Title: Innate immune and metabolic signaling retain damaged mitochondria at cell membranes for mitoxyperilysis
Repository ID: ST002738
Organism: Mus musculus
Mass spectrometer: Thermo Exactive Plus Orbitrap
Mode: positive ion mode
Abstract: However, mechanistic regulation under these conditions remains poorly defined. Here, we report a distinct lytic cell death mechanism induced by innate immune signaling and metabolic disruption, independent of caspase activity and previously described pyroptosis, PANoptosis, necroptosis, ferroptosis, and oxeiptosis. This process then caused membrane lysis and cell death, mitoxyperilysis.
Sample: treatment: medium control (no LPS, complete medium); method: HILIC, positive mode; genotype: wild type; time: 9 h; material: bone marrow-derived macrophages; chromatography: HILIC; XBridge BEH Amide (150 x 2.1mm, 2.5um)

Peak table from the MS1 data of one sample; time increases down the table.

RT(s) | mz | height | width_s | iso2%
662 | 419.314 | 1.5e6 | 355 | -
662 | 576.279 | 1.4e6 | 9 | -
662 | 554.391 | 1.4e6 | 14 | -
662 | 322.297 | 1.2e6 | 21 | 30
665 | 526.287 | 1.2e6 | 12 | -
665 | 337.333 | 6.7e5 | 23 | 38
665 | 449.459 | 6.5e5 | 16 | -
665 | 191.143 | 5.6e5 | 16 | -
665 | 410.265 | 3.8e5 | 9 | -
665 | 362.173 | 3.1e5 | 14 | -
667 | 502.289 | 1.0e6 | 12 | -
667 | 516.305 | 7.2e5 | 9 | -
667 | 423.430 | 2.8e5 | 16 | -
667 | 102.099 | 2.4e5 | 322 | -
669 | 480.344 | 9.2e5 | 12 | -
669 | 504.341 | 7.7e5 | 9 | -
669 | 155.154 | 4.7e5 | 16 | -
669 | 524.272 | 3.1e5 | 12 | -
669 | 81.045 | 3.0e5 | 24 | -
669 | 326.377 | 2.9e5 | 23 | -
669 | 246.159 | 2.4e5 | 21 | -
672 | 167.093 | 3.0e6 | 23 | -
672 | 466.328 | 2.5e6 | 9 | -
672 | 270.315 | 1.8e6 | 12 | -
672 | 198.160 | 8.1e5 | 70 | -
672 | 468.344 | 5.2e5 | 12 | -
672 | 246.169 | 3.0e5 | 78 | -
672 | 395.398 | 2.8e5 | 14 | -
674 | 101.096 | 3.1e6 | 391 | -
674 | 464.313 | 2.5e6 | 9 | -
674 | 476.274 | 1.5e6 | 9 | -
674 | 309.302 | 7.5e5 | 17 | 37
674 | 161.092 | 6.8e5 | 14 | -
674 | 294.266 | 6.4e5 | 21 | -
674 | 490.290 | 6.1e5 | 9 | -
674 | 486.295 | 5.1e5 | 9 | -
674 | 323.722 | 4.3e5 | 12 | -
674 | 323.471 | 4.1e5 | 12 | -
674 | 430.388 | 3.4e5 | 14 | -
674 | 467.195 | 2.9e5 | 9 | -
674 | 314.232 | 2.8e5 | 17 | -
676 | 546.353 | 7.5e5 | 7 | -
676 | 274.273 | 4.3e5 | 12 | -
676 | 452.276 | 3.8e5 | 19 | -
676 | 430.960 | 3.7e5 | 17 | -
679 | 523.358 | 1.9e6 | 10 | -
679 | 363.288 | 1.9e6 | 12 | -
679 | 460.279 | 1.4e6 | 10 | -
679 | 645.299 | 7.6e5 | 12 | -
679 | 510.355 | 7.4e5 | 10 | -
679 | 454.328 | 6.5e5 | 7 | -
679 | 147.076 | 5.2e5 | 17 | -
679 | 286.200 | 5.1e5 | 19 | -
679 | 365.304 | 4.2e5 | 10 | -
679 | 402.357 | 3.6e5 | 14 | -
679 | 605.307 | 3.6e5 | 10 | -
679 | 440.313 | 3.2e5 | 10 | -
681 | 144.065 | 1.2e6 | 24 | -
681 | 473.264 | 1.1e6 | 14 | -
681 | 415.210 | 1.1e6 | 12 | -
681 | 137.046 | 9.3e5 | 23 | -
681 | 460.269 | 8.5e5 | 14 | -
681 | 524.298 | 4.5e5 | 38 | -
681 | 603.292 | 4.3e5 | 12 | -
681 | 210.185 | 4.1e5 | 21 | -
681 | 276.231 | 2.9e5 | 14 | -
681 | 244.263 | 2.6e5 | 26 | -
683 | 143.118 | 3.4e6 | 78 | -
683 | 361.273 | 2.5e6 | 12 | -
683 | 518.321 | 2.3e6 | 10 | -
683 | 508.375 | 1.8e6 | 10 | -
683 | 621.299 | 1.8e6 | 12 | -
683 | 643.283 | 1.2e6 | 12 | -
683 | 192.069 | 9.3e5 | 12 | -
683 | 104.107 | 5.2e5 | 104 | -
683 | 576.279 | 4.6e5 | 9 | -
683 | 243.182 | 3.5e5 | 24 | -
683 | 309.253 | 3.1e5 | 14 | -
683 | 150.058 | 2.5e5 | 14 | -
686 | 599.318 | 7.0e5 | 10 | -
686 | 581.307 | 6.6e5 | 10 | -
686 | 240.089 | 5.3e5 | 19 | -
686 | 268.299 | 2.6e5 | 10 | -
688 | 482.359 | 3.0e6 | 10 | -
688 | 194.154 | 1.5e6 | 12 | -
688 | 504.305 | 1.4e6 | 10 | -
688 | 284.294 | 1.4e6 | 12 | -
688 | 186.221 | 1.3e6 | 12 | -
688 | 252.268 | 8.0e5 | 12 | -
688 | 258.278 | 5.6e5 | 19 | -
688 | 504.348 | 4.1e5 | 12 | -
688 | 526.287 | 4.1e5 | 10 | -
688 | 298.273 | 3.9e5 | 14 | -
688 | 336.567 | 3.8e5 | 12 | -
688 | 337.273 | 3.4e5 | 14 | -
688 | 230.709 | 2.5e5 | 14 | -
688 | 270.278 | 2.4e5 | 12 | -
691 | 480.308 | 1.7e6 | 10 | -
691 | 399.143 | 3.9e5 | 12 | -
691 | 394.196 | 3.3e5 | 14 | -
693 | 526.313 | 2.0e6 | 31 | -
693 | 548.295 | 6.7e5 | 29 | -
693 | 272.294 | 2.7e5 | 12 | -
695 | 468.307 | 2.9e6 | 10 | -
695 | 454.292 | 2.2e6 | 12 | -
695 | 228.232 | 1.6e6 | 12 | -
695 | 286.273 | 5.1e5 | 14 | -
695 | 476.274 | 4.0e5 | 12 | -
695 | 272.258 | 3.1e5 | 12 | -
695 | 313.273 | 2.9e5 | 14 | -
695 | 254.247 | 2.8e5 | 10 | -
698 | 130.086 | 3.1e6 | 38 | -
698 | 324.264 | 1.1e6 | 12 | -
698 | 169.133 | 6.5e5 | 12 | -
698 | 267.206 | 5.3e5 | 12 | -
700 | 91.054 | 7.9e5 | 10 | -
700 | 151.061 | 5.2e5 | 29 | -
700 | 430.959 | 3.6e5 | 19 | -
700 | 311.257 | 3.1e5 | 17 | -
700 | 111.055 | 2.7e5 | 92 | -
703 | 381.187 | 3.3e6 | 14 | -
703 | 230.247 | 5.8e5 | 21 | -
703 | 100.112 | 5.5e5 | 17 | -
703 | 182.190 | 5.0e5 | 12 | -
703 | 86.096 | 4.3e5 | 9 | -
703 | 646.391 | 2.4e5 | 9 | -
705 | 138.043 | 3.5e6 | 7 | -
705 | 601.333 | 2.6e6 | 12 | -
705 | 341.304 | 1.2e6 | 12 | -
705 | 645.297 | 1.1e6 | 12 | -
705 | 244.226 | 6.5e5 | 14 | -
705 | 217.154 | 4.2e5 | 24 | -
705 | 193.172 | 3.3e5 | 9 | -
705 | 347.960 | 3.1e5 | 104 | -
705 | 169.170 | 2.9e5 | 24 | -
705 | 703.254 | 2.8e5 | 9 | -
707 | 621.299 | 2.0e6 | 12 | -
707 | 403.231 | 1.2e6 | 355 | -
707 | 643.281 | 5.5e5 | 17 | -
707 | 297.289 | 4.9e5 | 9 | -
707 | 137.063 | 2.8e5 | 26 | -
710 | 581.307 | 3.2e6 | 12 | -
710 | 338.279 | 2.0e6 | 9 | -
710 | 281.221 | 1.4e6 | 9 | -
710 | 184.144 | 1.2e6 | 68 | -
710 | 599.318 | 1.2e6 | 12 | -
710 | 183.149 | 1.1e6 | 12 | -
710 | 137.003 | 7.2e5 | 21 | -
710 | 138.127 | 5.2e5 | 12 | -
710 | 362.758 | 4.8e5 | 9 | -
710 | 205.154 | 3.6e5 | 9 | -
710 | 213.075 | 2.6e5 | 222 | -
710 | 179.106 | 2.4e5 | 12 | -
712 | 302.304 | 3.4e6 | 24 | -
712 | 226.180 | 2.8e6 | 9 | -
712 | 195.099 | 1.6e6 | 24 | -
712 | 556.396 | 1.1e6 | 9 | -
712 | 587.354 | 8.1e5 | 12 | -
712 | 139.050 | 7.8e5 | 24 | -
712 | 267.058 | 6.8e5 | 24 | -
712 | 313.154 | 4.4e5 | 19 | -
712 | 190.159 | 4.2e5 | 9 | -
712 | 137.089 | 4.1e5 | 17 | -
712 | 433.330 | 3.6e5 | 357 | -
712 | 165.139 | 3.5e5 | 308 | -
712 | 456.125 | 2.7e5 | 14 | -
714 | 585.338 | 1.0e6 | 12 | -
714 | 504.347 | 3.7e5 | 9 | -
714 | 336.567 | 2.9e5 | 16 | -
714 | 349.957 | 2.7e5 | 73 | -
717 | 300.289 | 1.4e6 | 12 | -
717 | 106.086 | 7.7e5 | 9 | -
717 | 420.318 | 4.8e5 | 355 | -
717 | 174.149 | 4.0e5 | 9 | -
717 | 573.302 | 3.1e5 | 14 | -
717 | 184.169 | 3.1e5 | 9 | -
717 | 128.107 | 2.6e5 | 19 | -
719 | 210.135 | 1.1e6 | 26 | -
719 | 555.291 | 1.0e6 | 14 | -
719 | 161.117 | 8.0e5 | 398 | -
719 | 595.284 | 4.7e5 | 12 | -
719 | 110.035 | 4.2e5 | 24 | -
719 | 181.009 | 3.7e5 | 24 | -
719 | 160.031 | 2.7e5 | 21 | -
719 | 295.065 | 2.6e5 | 19 | -
721 | 273.083 | 9.2e5 | 21 | -
721 | 119.035 | 7.5e5 | 26 | -
721 | 86.060 | 6.3e5 | 26 | -
721 | 318.299 | 5.9e5 | 12 | -
721 | 90.063 | 5.7e5 | 201 | -
721 | 208.169 | 5.1e5 | 14 | -
721 | 146.081 | 4.6e5 | 12 | -
721 | 157.013 | 3.2e5 | 324 | -
721 | 253.190 | 3.1e5 | 9 | -
724 | 89.507 | 1.9e6 | 9 | -
724 | 173.985 | 1.7e6 | 9 | -
724 | 174.953 | 1.6e6 | 9 | -
724 | 113.964 | 1.6e6 | 9 | -
724 | 404.141 | 1.4e6 | 9 | -
724 | 133.927 | 1.3e6 | 9 | -
